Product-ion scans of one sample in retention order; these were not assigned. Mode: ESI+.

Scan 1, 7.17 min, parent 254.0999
strong (>30%): 163.076 172.095 254.101
medium (5-30%): 117.106 169.085 171.074 173.099 186.109 239.135 239.156

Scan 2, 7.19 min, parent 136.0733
strong (>30%): 134.113 136.074
medium (5-30%): 76.934 90.980 91.054 95.059 117.962 125.039

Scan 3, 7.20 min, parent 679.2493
strong (>30%): 337.106 365.135
medium (5-30%): 113.058 142.096 295.086 299.776 338.104 366.136 458.334 677.475

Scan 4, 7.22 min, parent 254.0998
strong (>30%): 172.097 254.101
medium (5-30%): 163.079 163.105 173.101 186.109 195.215 212.145 245.151 249.048

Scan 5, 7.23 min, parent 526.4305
strong (>30%): 95.082 133.086 295.055 327.199 337.107 427.758 509.399 515.845 523.859 526.423

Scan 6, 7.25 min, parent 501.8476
strong (>30%): 127.153 158.091 177.113 232.130 283.196 395.222 493.321 493.830 494.339 494.399

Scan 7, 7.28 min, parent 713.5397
strong (>30%): 115.111 117.094 173.153 232.201 261.108
medium (5-30%): 101.096 175.132 249.212 347.271 353.049

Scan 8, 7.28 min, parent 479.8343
strong (>30%): 188.100 221.170 247.130 264.204 268.115 283.180 303.264 369.081 373.206 465.379

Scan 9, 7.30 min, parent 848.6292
strong (>30%): 848.626
medium (5-30%): 111.115 127.151 133.085 177.114 313.261 427.306 633.146 671.490 727.673

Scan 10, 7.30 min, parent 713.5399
strong (>30%): 115.110 173.154
medium (5-30%): 116.115 117.093 174.167 224.083 231.201 261.108 501.370 581.476

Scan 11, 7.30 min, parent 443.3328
strong (>30%): 443.330
medium (5-30%): 193.090 224.214 225.087 233.082 252.127 264.919 397.320 441.277 441.328

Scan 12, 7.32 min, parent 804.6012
strong (>30%): 804.605
medium (5-30%): 89.055 91.075 117.089 133.085 177.111 221.140 233.182 779.397 787.581

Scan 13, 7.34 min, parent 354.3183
strong (>30%): 77.009 93.040 99.062 163.120 172.097 320.259 321.306 331.303 338.342 354.318

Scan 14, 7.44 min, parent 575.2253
strong (>30%): 261.109 337.105
medium (5-30%): 175.137 213.136 233.076 233.170 338.110 365.134 367.142 573.395

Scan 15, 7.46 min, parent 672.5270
strong (>30%): 672.524
medium (5-30%): 89.058 121.061 133.087 177.114 184.966 337.175 399.264 656.555 668.916

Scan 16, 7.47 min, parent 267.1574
strong (>30%): 267.156
medium (5-30%): 95.084 99.080 151.115 161.103 172.099 183.092 209.084 211.127 228.221

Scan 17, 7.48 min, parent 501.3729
strong (>30%): 261.109 501.369
medium (5-30%): 175.005 233.076 262.114 265.145 302.208 369.206 457.256 495.000

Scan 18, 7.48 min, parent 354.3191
strong (>30%): 99.062 331.307 332.304 336.204 354.317
medium (5-30%): 114.077 125.133 155.106 254.100 260.995

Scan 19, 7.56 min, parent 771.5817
strong (>30%): 115.112 118.100 173.153 175.132 215.022 231.194 365.142 437.318 716.134 769.475

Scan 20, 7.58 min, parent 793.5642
strong (>30%): 793.564
medium (5-30%): 789.551 790.538 791.545
weak (<5%): 177.068 337.110 369.802 518.962 689.877 727.350

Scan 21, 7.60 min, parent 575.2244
strong (>30%): 261.110 337.104 365.137
medium (5-30%): 186.117 262.113 338.110 339.106 389.252 442.225 463.377

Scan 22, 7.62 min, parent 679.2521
strong (>30%): 337.107 365.136
medium (5-30%): 201.120 243.138 338.106 351.123 366.141 367.144 478.343 483.850

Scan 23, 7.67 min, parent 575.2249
strong (>30%): 261.111 337.106 365.135
medium (5-30%): 142.877 262.113 265.144 338.108 339.111 366.138 573.381

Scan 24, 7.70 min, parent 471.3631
strong (>30%): 261.112 471.362
medium (5-30%): 85.068 302.132 338.116 373.201 429.371 430.311 466.996 469.347

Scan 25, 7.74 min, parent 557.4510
strong (>30%): 301.212
medium (5-30%): 302.215 554.457
weak (<5%): 135.080 151.093 157.063 241.136 255.102 333.240 371.165

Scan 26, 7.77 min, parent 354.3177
strong (>30%): 108.084 313.289 331.301 349.311 352.244 354.321
medium (5-30%): 99.064 131.090 196.216 244.209

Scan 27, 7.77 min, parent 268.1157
strong (>30%): 172.100 173.098 186.112 268.118
medium (5-30%): 101.056 130.962 138.138 139.990 226.138 249.156

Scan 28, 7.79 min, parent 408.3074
strong (>30%): 89.051 130.139 181.128 192.136 220.038 221.176 250.178 362.334 376.319
medium (5-30%): 283.257

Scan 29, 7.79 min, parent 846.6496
strong (>30%): 173.156 846.650
medium (5-30%): 115.112 142.061 223.137 267.182 387.802 464.212 514.555 843.530

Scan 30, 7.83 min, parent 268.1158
strong (>30%): 186.111 268.115
medium (5-30%): 87.042 97.105 101.062 105.075 186.057 214.147 221.134 234.980

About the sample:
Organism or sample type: Homo sapiens
Acquired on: maXis (Bruker Daltonics maXis series)
Preparation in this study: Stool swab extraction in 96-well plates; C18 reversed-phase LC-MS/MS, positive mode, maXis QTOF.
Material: human stool
Data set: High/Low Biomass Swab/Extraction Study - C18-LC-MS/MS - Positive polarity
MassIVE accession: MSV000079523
